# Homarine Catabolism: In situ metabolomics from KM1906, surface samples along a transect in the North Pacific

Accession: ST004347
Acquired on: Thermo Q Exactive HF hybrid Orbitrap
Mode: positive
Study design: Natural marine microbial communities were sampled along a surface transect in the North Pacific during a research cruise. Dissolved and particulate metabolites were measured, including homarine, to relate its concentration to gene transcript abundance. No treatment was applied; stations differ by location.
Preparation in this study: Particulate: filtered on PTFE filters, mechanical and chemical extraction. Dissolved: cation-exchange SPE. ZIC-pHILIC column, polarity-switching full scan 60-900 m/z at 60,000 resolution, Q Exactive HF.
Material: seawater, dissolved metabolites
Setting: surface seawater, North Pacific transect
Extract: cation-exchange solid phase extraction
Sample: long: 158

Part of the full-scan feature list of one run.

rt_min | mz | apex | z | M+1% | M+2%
0.09 | 129.103 | 9.0e5 | - | - | -
0.09 | 99.092 | 8.2e5 | - | - | -
0.09 | 118.087 | 7.7e5 | - | - | -
0.09 | 80.050 | 7.6e5 | - | - | -
0.09 | 100.076 | 7.2e5 | - | - | -
0.09 | 86.097 | 5.8e5 | - | - | -
0.09 | 172.145 | 4.7e5 | - | - | -
0.09 | 143.118 | 4.5e5 | - | - | -
0.09 | 157.097 | 4.5e5 | - | - | -
0.09 | 84.081 | 4.3e5 | - | - | -
0.09 | 126.128 | 4.1e5 | - | - | -
0.09 | 122.097 | 4.1e5 | - | - | -
0.09 | 109.077 | 3.9e5 | - | - | -
0.09 | 174.113 | 3.4e5 | - | - | -
0.09 | 97.992 | 3.3e5 | - | - | -
0.09 | 98.061 | 2.6e5 | - | - | -
0.09 | 113.060 | 2.5e5 | - | - | -
0.09 | 100.051 | 2.3e5 | - | - | -
0.09 | 139.018 | 2.1e5 | - | - | -
0.09 | 97.065 | 1.9e5 | - | - | -
0.09 | 68.050 | 1.8e5 | - | - | -
0.09 | 71.050 | 1.8e5 | - | - | -
0.09 | 89.072 | 1.7e5 | - | - | -
0.09 | 60.082 | 1.6e5 | - | - | -
0.11 | 89.108 | 1.1e6 | - | - | -
0.11 | 383.400 | 6.6e5 | - | - | -
0.11 | 123.041 | 2.0e5 | - | - | -
0.11 | 117.139 | 1.8e5 | - | - | -
0.11 | 354.994 | 8.8e4 | - | - | -
0.13 | 87.092 | 2.2e6 | - | - | -
0.13 | 128.954 | 1.8e6 | - | - | -
0.13 | 144.928 | 1.7e5 | - | - | -
0.13 | 234.918 | 1.5e5 | - | - | -
0.13 | 168.946 | 1.4e5 | - | - | -
0.13 | 73.077 | 8.5e4 | - | - | -
0.14 | 132.122 | 1.2e5 | - | - | -
0.14 | 93.022 | 1.0e5 | - | - | -
0.14 | 145.170 | 9.2e4 | - | - | -
0.16 | 74.097 | 4.4e7 | 1 | 4 | -
0.16 | 167.154 | 9.1e5 | 1 | 8 | -
0.16 | 369.135 | 3.8e5 | - | - | -
0.16 | 397.166 | 3.7e5 | - | - | -
0.16 | 520.356 | 2.3e5 | 1 | 47 | -
0.16 | 75.094 | 1.4e5 | - | - | -
0.16 | 410.162 | 1.2e5 | - | - | -
0.16 | 438.193 | 1.2e5 | - | - | -
0.16 | 88.113 | 1.2e5 | - | - | -
0.16 | 257.153 | 1.1e5 | - | - | -
0.17 | 324.077 | 8.2e5 | 1 | 10 | -
0.17 | 284.197 | 4.6e5 | 1 | 19 | -
0.17 | 339.265 | 4.5e5 | - | - | -
0.17 | 107.967 | 1.4e5 | - | - | -
0.17 | 216.095 | 1.3e5 | - | - | -
0.17 | 136.022 | 1.1e5 | - | - | -
0.17 | 365.104 | 8.3e4 | - | - | -
0.17 | 312.230 | 7.8e4 | - | - | -
0.19 | 130.159 | 6.1e5 | - | - | -
0.19 | 194.085 | 3.5e5 | - | - | -
0.19 | 367.094 | 1.2e5 | - | - | -
0.19 | 108.081 | 8.2e4 | - | - | -
0.23 | 296.046 | 4.9e6 | 1 | 4 | -
0.23 | 341.104 | 9.8e5 | - | - | -
0.23 | 269.035 | 4.2e5 | - | - | -
0.23 | 340.268 | 9.9e4 | - | - | -
0.25 | 112.062 | 8.8e4 | - | - | -
0.33 | 130.159 | 5.0e5 | - | - | -
0.34 | 95.025 | 1.3e5 | - | - | -
0.37 | 130.159 | 5.4e5 | - | - | -
0.37 | 84.064 | 1.5e5 | - | - | -
0.42 | 125.071 | 1.9e5 | - | - | -
0.44 | 141.114 | 8.7e4 | - | - | -
0.51 | 125.071 | 2.0e5 | - | - | -
0.51 | 286.118 | 1.7e5 | 1 | 12 | 36
0.55 | 241.060 | 8.4e4 | - | - | -
0.56 | 130.159 | 5.8e5 | - | - | -
0.56 | 75.101 | 2.4e5 | - | - | -
0.56 | 84.064 | 1.4e5 | - | - | -
0.58 | 114.111 | 2.5e5 | - | - | -
0.59 | 100.113 | 1.6e5 | - | - | -
0.66 | 125.071 | 2.0e5 | - | - | -
0.67 | 141.114 | 7.9e4 | - | - | -
0.72 | 70.066 | 3.5e5 | - | - | -
0.83 | 100.076 | 2.6e5 | - | - | -
0.86 | 102.092 | 1.9e5 | - | - | -
0.88 | 130.159 | 5.4e5 | - | - | -
0.88 | 100.113 | 1.4e5 | 1 | 11 | -
0.91 | 84.064 | 1.6e5 | - | - | -
0.96 | 141.114 | 8.0e4 | - | - | -
1.07 | 130.159 | 4.8e5 | - | - | -
1.07 | 141.114 | 8.3e4 | - | - | -
1.14 | 114.111 | 1.9e5 | - | - | -
1.31 | 125.071 | 2.0e5 | - | - | -
1.31 | 112.076 | 1.7e5 | - | - | -
1.33 | 130.159 | 4.3e5 | - | - | -
1.41 | 130.159 | 5.0e5 | - | - | -
1.45 | 560.471 | 2.2e6 | 1 | 36 | 6
1.45 | 532.440 | 2.2e6 | 1 | 35 | 5
1.45 | 515.414 | 3.4e5 | 1 | 34 | 4
1.47 | 92.037 | 8.0e5 | - | - | -
1.50 | 319.139 | 8.5e4 | - | - | -
1.52 | 460.270 | 9.4e5 | 1 | 30 | 5
1.52 | 432.239 | 8.3e5 | 1 | 30 | 5
1.52 | 415.212 | 5.5e5 | 1 | 27 | 5
1.58 | 236.113 | 3.9e5 | 1 | 10 | -
1.58 | 159.065 | 1.5e5 | - | - | -
1.59 | 116.107 | 3.6e5 | - | - | -
1.59 | 234.077 | 3.1e5 | - | - | -
1.59 | 272.970 | 1.6e5 | - | - | -
1.59 | 236.165 | 8.6e4 | - | - | -
1.61 | 101.060 | 1.4e5 | - | - | -
1.64 | 259.148 | 2.1e6 | 1 | 14 | 4
1.64 | 163.076 | 1.0e6 | 1 | 12 | -
1.64 | 239.128 | 8.7e5 | 1 | 13 | -
1.64 | 284.186 | 4.0e5 | 1 | 18 | -
1.64 | 367.094 | 1.9e5 | - | - | -
1.64 | 309.041 | 1.4e5 | - | - | -
1.64 | 235.154 | 1.2e5 | - | - | -
1.64 | 238.165 | 9.3e4 | - | - | -
1.64 | 202.144 | 9.3e4 | - | - | -
1.64 | 294.952 | 8.7e4 | - | - | -
1.65 | 252.181 | 1.1e5 | - | - | -
1.65 | 221.138 | 8.8e4 | - | - | -
1.67 | 199.181 | 1.3e6 | 1 | 13 | -
1.67 | 224.186 | 2.0e5 | - | - | -
1.67 | 167.107 | 1.3e5 | - | - | -
1.68 | 217.107 | 4.0e5 | 1 | 11 | -
1.68 | 207.159 | 3.6e5 | 1 | 13 | -
1.68 | 273.127 | 1.7e5 | - | - | -
1.68 | 234.134 | 1.7e5 | - | - | -
1.68 | 262.165 | 8.9e4 | - | - | -
1.68 | 173.081 | 8.4e4 | - | - | -
1.68 | 153.091 | 8.1e4 | - | - | -
1.70 | 105.034 | 3.9e5 | 1 | 7 | -
1.70 | 95.050 | 1.1e5 | - | - | -
1.70 | 144.138 | 9.3e4 | - | - | -
1.70 | 300.217 | 8.5e4 | - | - | -
1.72 | 163.133 | 6.5e6 | 1 | 9 | 1
1.72 | 180.160 | 2.1e6 | 1 | 10 | -
1.72 | 149.060 | 1.5e6 | 1 | 10 | -
1.72 | 211.097 | 6.8e5 | - | - | -
1.72 | 107.071 | 6.0e5 | - | - | -
1.72 | 251.186 | 5.6e5 | 1 | 13 | -
1.72 | 256.155 | 2.7e5 | - | - | -
1.72 | 89.060 | 2.1e5 | - | - | -
1.72 | 170.027 | 9.6e4 | - | - | -
1.72 | 169.086 | 9.1e4 | - | - | -
1.73 | 204.102 | 3.1e5 | 1 | 16 | -
1.73 | 130.086 | 1.8e5 | - | - | -
1.73 | 208.191 | 1.7e5 | - | - | -
1.73 | 100.113 | 1.5e5 | - | - | -
1.73 | 228.123 | 1.3e5 | - | - | -
1.73 | 91.055 | 8.7e4 | - | - | -
1.75 | 213.160 | 2.0e5 | 1 | 16 | -
1.75 | 191.128 | 9.6e4 | - | - | -
1.75 | 208.155 | 8.1e4 | - | - | -
1.76 | 275.143 | 4.1e5 | 1 | 14 | -
1.76 | 212.074 | 1.4e5 | - | - | -
1.76 | 73.066 | 9.4e4 | - | - | -
1.76 | 180.102 | 8.4e4 | - | - | -
1.78 | 171.149 | 4.6e6 | 1 | 11 | -
1.78 | 230.085 | 2.4e5 | 1 | 10 | -
1.78 | 183.102 | 1.4e5 | - | - | -
1.79 | 196.170 | 5.4e6 | 1 | 13 | -
1.79 | 198.185 | 1.9e6 | 1 | 13 | -
1.79 | 149.117 | 9.5e4 | - | - | -
1.81 | 100.076 | 2.5e5 | - | - | -
1.81 | 225.196 | 1.9e5 | 1 | 17 | -
1.81 | 172.133 | 1.3e5 | - | - | -
1.81 | 109.102 | 1.1e5 | - | - | -
1.81 | 246.170 | 1.1e5 | - | - | -
1.81 | 432.281 | 8.1e4 | - | - | -
1.82 | 194.154 | 7.0e5 | 1 | 11 | -
1.82 | 116.107 | 3.7e5 | - | - | -
1.84 | 184.170 | 2.4e7 | 1 | 12 | 1
1.84 | 193.144 | 8.1e5 | 1 | 9 | -
1.84 | 210.170 | 4.3e5 | 1 | 8 | 26
1.84 | 156.139 | 2.4e5 | 1 | 10 | -
1.84 | 142.123 | 2.0e5 | - | - | -
1.84 | 238.202 | 1.6e5 | - | - | -
1.84 | 196.118 | 1.6e5 | - | - | -
1.84 | 117.091 | 9.5e4 | - | - | -
1.84 | 179.064 | 8.6e4 | - | - | -
1.84 | 141.114 | 8.0e4 | - | - | -
1.86 | 135.102 | 2.0e5 | - | - | -
1.86 | 388.255 | 1.5e5 | 1 | 23 | -
1.86 | 229.228 | 1.4e5 | 1 | 13 | -
1.86 | 134.090 | 1.0e5 | - | - | -
1.87 | 184.134 | 1.1e5 | - | - | -
1.89 | 135.097 | 8.9e4 | - | - | -
1.90 | 347.243 | 1.6e5 | - | - | -
1.90 | 198.149 | 8.9e4 | - | - | -
1.90 | 348.249 | 8.3e4 | - | - | -
1.92 | 344.228 | 2.4e5 | 1 | 19 | 11
1.92 | 241.155 | 8.7e4 | - | - | -
1.95 | 166.086 | 2.3e6 | 1 | 10 | -
1.95 | 283.175 | 9.9e4 | - | - | -
1.95 | 345.169 | 9.4e4 | - | - | -
1.96 | 130.159 | 5.5e5 | - | - | -
1.96 | 300.202 | 2.8e5 | 1 | 16 | -
1.96 | 179.128 | 8.4e4 | - | - | -
1.99 | 151.092 | 1.3e5 | - | - | -
1.99 | 185.117 | 8.0e4 | - | - | -
2.04 | 239.149 | 3.7e5 | 1 | 12 | -
2.04 | 256.176 | 2.0e5 | 1 | 13 | -
2.04 | 226.180 | 1.1e5 | - | - | -
2.04 | 138.092 | 1.0e5 | - | - | -
2.04 | 244.191 | 1.0e5 | - | - | -
2.09 | 152.128 | 2.2e5 | - | - | -
2.09 | 135.102 | 1.7e5 | - | - | -
2.10 | 112.076 | 1.9e5 | - | - | -
2.10 | 244.986 | 1.3e5 | - | - | -
2.10 | 286.012 | 9.3e4 | - | - | -
2.12 | 114.092 | 8.0e6 | 1 | 7 | -
2.12 | 200.165 | 1.1e5 | 1 | 17 | -
2.12 | 490.058 | 7.8e4 | 1 | 21 | -
2.13 | 195.123 | 1.3e6 | 1 | 8 | -
2.13 | 212.149 | 2.8e5 | - | - | -
2.13 | 103.087 | 1.5e5 | - | - | -
2.15 | 536.210 | 4.7e5 | 1 | 23 | -
2.15 | 219.057 | 2.2e5 | 1 | 11 | -
2.15 | 291.137 | 2.1e5 | 1 | 14 | -
2.15 | 302.196 | 2.0e5 | 1 | 19 | -
2.15 | 143.118 | 1.2e5 | - | - | -
2.15 | 452.116 | 8.8e4 | - | - | -
2.16 | 135.097 | 3.7e5 | 1 | 17 | -
2.16 | 84.064 | 1.5e5 | - | - | -
2.16 | 124.076 | 1.4e5 | - | - | -
2.16 | 268.062 | 1.3e5 | - | - | -
2.16 | 520.356 | 1.2e5 | 1 | 50 | -
2.16 | 166.098 | 9.0e4 | - | - | -
2.18 | 182.154 | 1.1e5 | - | - | -
2.20 | 181.026 | 9.9e4 | - | - | -
2.23 | 202.180 | 8.5e5 | 1 | 11 | -
2.23 | 227.176 | 6.3e5 | 1 | 14 | -
2.23 | 131.118 | 3.2e5 | - | - | -
2.23 | 154.050 | 2.6e5 | - | - | -
2.23 | 158.118 | 1.1e5 | - | - | -
2.24 | 151.097 | 2.0e6 | 1 | 7 | 3
2.24 | 168.123 | 1.3e6 | 1 | 6 | 15
2.24 | 116.107 | 4.2e5 | - | - | -
2.24 | 187.144 | 2.2e5 | - | - | -
2.24 | 198.149 | 1.9e5 | - | - | -
2.24 | 196.155 | 1.5e5 | - | - | -
2.24 | 169.102 | 1.5e5 | - | - | -
2.24 | 110.061 | 1.5e5 | - | - | -
2.24 | 89.060 | 1.4e5 | - | - | -
2.24 | 180.102 | 1.3e5 | - | - | -
2.24 | 216.160 | 1.3e5 | - | - | -
2.24 | 421.093 | 1.2e5 | 1 | 27 | -
2.24 | 200.128 | 9.6e4 | - | - | -
2.24 | 98.061 | 9.4e4 | - | - | -
2.24 | 95.086 | 9.1e4 | - | - | -
2.24 | 230.970 | 9.0e4 | - | - | -
2.24 | 346.176 | 7.9e4 | - | - | -
2.26 | 247.167 | 5.6e6 | 1 | 13 | -
2.26 | 124.087 | 2.6e6 | 1 | 6 | -
2.26 | 239.139 | 1.6e6 | 1 | 14 | -
2.26 | 284.197 | 1.1e6 | 1 | 15 | -
2.26 | 100.076 | 6.2e5 | 1 | 6 | -
2.26 | 88.040 | 3.9e5 | - | - | -
2.26 | 150.076 | 3.5e5 | - | - | -
2.26 | 165.114 | 2.0e5 | - | - | -
2.26 | 130.087 | 1.9e5 | - | - | -
2.26 | 156.102 | 1.5e5 | - | - | -
2.26 | 206.140 | 1.3e5 | - | - | -
2.26 | 248.164 | 1.0e5 | - | - | -
2.26 | 211.144 | 1.0e5 | - | - | -
2.26 | 261.121 | 9.6e4 | - | - | -
2.26 | 144.102 | 9.2e4 | - | - | -
2.28 | 225.208 | 1.5e5 | 1 | 14 | -
2.28 | 230.248 | 9.0e4 | - | - | -
2.29 | 89.108 | 3.0e5 | - | - | -
2.31 | 217.107 | 1.2e5 | - | - | -
2.34 | 62.061 | 3.5e5 | - | - | -
2.35 | 125.071 | 4.3e5 | - | - | -
2.43 | 140.034 | 8.6e4 | - | - | -
2.47 | 62.983 | 1.3e5 | - | - | -
2.48 | 89.072 | 1.5e5 | - | - | -
2.50 | 96.045 | 1.4e5 | - | - | -
2.50 | 141.114 | 1.0e5 | - | - | -
2.51 | 75.100 | 2.4e5 | - | - | -
2.51 | 112.062 | 2.4e5 | - | - | -
2.51 | 212.074 | 9.8e4 | - | - | -
2.53 | 70.066 | 5.3e5 | 1 | 6 | -
2.53 | 144.982 | 4.0e5 | - | - | -
2.54 | 146.980 | 1.9e5 | - | - | -
2.57 | 128.954 | 4.7e5 | - | - | -
2.57 | 162.033 | 1.0e5 | - | - | -
2.59 | 324.077 | 1.6e5 | - | - | -
2.59 | 141.114 | 8.8e4 | - | - | -
2.61 | 369.135 | 8.1e4 | - | - | -
2.64 | 182.165 | 2.2e5 | - | - | -
2.64 | 100.113 | 1.4e5 | - | - | -
2.65 | 314.185 | 1.4e5 | - | - | -
2.67 | 359.243 | 1.2e5 | - | - | -
2.68 | 141.114 | 8.6e4 | - | - | -
2.73 | 97.040 | 5.5e5 | - | - | -
2.88 | 96.081 | 5.4e5 | - | - | -
2.92 | 272.970 | 1.4e5 | - | - | -
2.93 | 234.077 | 4.2e5 | 1 | 9 | -
2.93 | 175.039 | 2.8e5 | - | - | -
2.93 | 100.076 | 2.1e5 | - | - | -
2.93 | 75.100 | 2.1e5 | - | - | -
2.93 | 112.076 | 1.6e5 | - | - | -
2.93 | 294.952 | 8.2e4 | - | - | -
3.16 | 84.064 | 1.4e5 | - | - | -
3.20 | 114.111 | 1.7e5 | - | - | -
3.21 | 62.061 | 2.9e5 | - | - | -
3.26 | 141.114 | 8.1e4 | - | - | -
3.31 | 112.076 | 1.4e5 | 1 | 11 | -
3.48 | 141.114 | 7.9e4 | - | - | -
3.53 | 100.076 | 1.9e5 | - | - | -
3.59 | 75.056 | 8.6e4 | - | - | -
3.62 | 296.046 | 3.9e6 | - | - | -
3.62 | 341.104 | 7.3e5 | - | - | -
3.62 | 269.035 | 3.5e5 | - | - | -
3.62 | 131.118 | 2.7e5 | - | - | -
3.62 | 84.064 | 1.6e5 | - | - | -
3.63 | 95.025 | 1.4e5 | - | - | -
3.65 | 125.071 | 2.1e5 | - | - | -
3.66 | 274.274 | 8.6e4 | - | - | -
3.74 | 125.071 | 2.1e5 | - | - | -
3.77 | 116.071 | 2.7e5 | - | - | -
3.77 | 141.114 | 8.0e4 | - | - | -
3.80 | 161.005 | 1.1e5 | - | - | -
3.82 | 139.050 | 2.4e5 | 1 | 10 | -
3.84 | 121.040 | 3.2e5 | 1 | 7 | -
3.91 | 95.025 | 1.6e5 | - | - | -
3.98 | 125.071 | 2.0e5 | - | - | -
3.98 | 118.123 | 8.1e4 | - | - | -
4.01 | 139.050 | 1.8e5 | - | - | -
4.04 | 100.113 | 1.4e5 | - | - | -
4.05 | 88.076 | 2.8e6 | 1 | 5 | -
4.10 | 100.076 | 2.0e5 | - | - | -
4.10 | 139.050 | 1.5e5 | - | - | -
4.11 | 95.025 | 1.7e5 | - | - | -
4.11 | 141.114 | 8.4e4 | - | - | -
4.22 | 95.025 | 1.5e5 | - | - | -
4.36 | 132.102 | 3.1e5 | - | - | -
4.36 | 383.153 | 2.4e5 | - | - | -
4.36 | 131.118 | 2.2e5 | - | - | -
4.39 | 87.092 | 2.8e5 | - | - | -
4.39 | 112.076 | 1.4e5 | - | - | -
4.44 | 62.061 | 3.1e5 | - | - | -
4.50 | 112.062 | 2.3e5 | - | - | -
4.50 | 100.076 | 2.1e5 | - | - | -
4.61 | 62.061 | 2.8e5 | - | - | -
4.61 | 119.069 | 1.4e5 | - | - | -
4.63 | 116.107 | 4.5e5 | - | - | -
4.64 | 85.052 | 4.8e5 | 1 | 3 | -
4.67 | 75.100 | 2.1e5 | - | - | -
4.73 | 96.045 | 1.9e5 | - | - | -
4.77 | 125.071 | 2.0e5 | - | - | -
4.77 | 100.113 | 1.2e5 | - | - | -
5.05 | 102.092 | 1.3e5 | - | - | -
5.06 | 125.071 | 1.9e5 | 1 | 10 | -
5.11 | 297.050 | 1.7e5 | - | - | -
5.12 | 124.087 | 6.4e5 | - | - | -
5.15 | 141.114 | 7.9e4 | - | - | -
5.25 | 143.084 | 2.4e5 | - | - | -
5.26 | 107.967 | 2.6e5 | - | - | -
5.26 | 339.346 | 1.6e5 | - | - | -
5.28 | 136.994 | 1.6e5 | - | - | -
5.28 | 131.043 | 9.4e4 | - | - | -
5.32 | 276.196 | 6.9e5 | - | - | -
5.34 | 97.084 | 1.9e5 | - | - | -
5.34 | 210.197 | 8.1e4 | - | - | -
5.37 | 119.069 | 1.7e5 | - | - | -
5.38 | 70.066 | 4.1e5 | - | - | -
5.40 | 98.097 | 1.5e5 | - | - | -
5.40 | 98.091 | 9.0e4 | - | - | -
5.43 | 268.015 | 2.9e5 | - | - | -
5.43 | 292.014 | 1.4e5 | - | - | -
5.44 | 265.004 | 2.7e5 | - | - | -
5.47 | 250.988 | 2.9e6 | - | - | -
5.47 | 338.342 | 7.0e5 | - | - | -
5.49 | 313.144 | 8.7e4 | - | - | -
5.50 | 118.087 | 4.6e5 | - | - | -
5.52 | 184.181 | 9.8e4 | - | - | -
5.55 | 97.084 | 3.7e5 | - | - | -
5.55 | 277.199 | 1.4e5 | - | - | -
5.57 | 72.081 | 4.3e5 | - | - | -
5.57 | 143.078 | 3.1e5 | - | - | -
5.57 | 154.119 | 1.2e5 | - | - | -
5.57 | 141.139 | 1.0e5 | - | - | -
5.57 | 257.153 | 9.8e4 | - | - | -
5.59 | 116.107 | 3.5e5 | - | - | -
5.59 | 90.092 | 1.5e5 | - | - | -
5.61 | 207.124 | 3.1e5 | - | - | -
5.61 | 192.945 | 8.0e4 | - | - | -
5.62 | 96.081 | 4.3e5 | - | - | -
5.62 | 520.356 | 1.6e5 | 1 | 41 | -
5.64 | 97.084 | 3.9e5 | - | - | -
5.65 | 111.092 | 5.8e5 | - | - | -
5.65 | 138.055 | 1.8e5 | - | - | -
5.67 | 62.061 | 3.2e5 | - | - | -
5.67 | 141.113 | 8.5e4 | - | - | -
5.68 | 70.066 | 4.3e5 | 1 | 5 | -
5.68 | 98.091 | 1.5e5 | - | - | -
5.70 | 141.074 | 6.0e7 | 1 | 5 | 2
